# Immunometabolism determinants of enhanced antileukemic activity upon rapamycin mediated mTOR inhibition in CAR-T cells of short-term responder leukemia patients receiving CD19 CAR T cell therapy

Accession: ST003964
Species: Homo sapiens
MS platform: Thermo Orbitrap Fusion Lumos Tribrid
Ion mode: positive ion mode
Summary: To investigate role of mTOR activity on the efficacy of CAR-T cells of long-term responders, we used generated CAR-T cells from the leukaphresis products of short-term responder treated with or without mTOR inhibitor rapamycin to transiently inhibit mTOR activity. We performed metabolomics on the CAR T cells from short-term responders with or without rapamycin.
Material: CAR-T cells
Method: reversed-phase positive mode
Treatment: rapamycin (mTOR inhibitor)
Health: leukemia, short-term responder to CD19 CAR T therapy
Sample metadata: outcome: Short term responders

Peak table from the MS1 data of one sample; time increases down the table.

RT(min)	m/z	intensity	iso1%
15.19	167.0554	1.9e6	-
15.19	224.0635	1.3e6	-
15.19	485.1127	1.2e6	-
15.19	225.0607	9.5e5	-
15.19	205.1223	9.2e5	-
15.19	225.0431	6.7e5	-
15.19	794.5688	6.2e5	-
15.19	165.1274	5.0e5	-
15.19	339.2166	4.8e5	-
15.19	522.2906	4.7e5	-
15.19	430.2799	4.6e5	-
15.19	525.3055	3.6e5	-
15.20	149.0448	2.0e6	-
15.20	319.2845	1.1e6	-
15.20	437.2556	5.5e5	-
15.20	340.1963	5.3e5	-
15.20	443.2634	5.2e5	-
15.20	550.3223	5.1e5	-
15.20	328.2118	4.8e5	-
15.21	336.3110	1.0e6	-
15.21	402.3581	1.0e6	-
15.21	532.3122	5.4e5	-
15.21	196.0056	4.7e5	-
15.22	655.3358	8.5e5	-
15.22	289.1649	5.7e5	-
15.22	265.1798	5.5e5	-
15.22	423.1995	5.1e5	-
15.22	297.1318	5.0e5	-
15.22	308.0259	4.6e5	-
15.22	313.2010	4.2e5	-
15.23	122.1011	1.4e6	-
15.23	651.1455	9.2e5	-
15.23	486.4154	5.6e5	-
15.23	483.2962	5.4e5	-
15.23	834.6139	5.2e5	-
15.23	745.5580	5.1e5	-
15.23	200.2373	4.3e5	-
15.23	345.1522	4.2e5	-
15.24	731.2457	1.7e6	65
15.24	667.1767	1.2e6	65
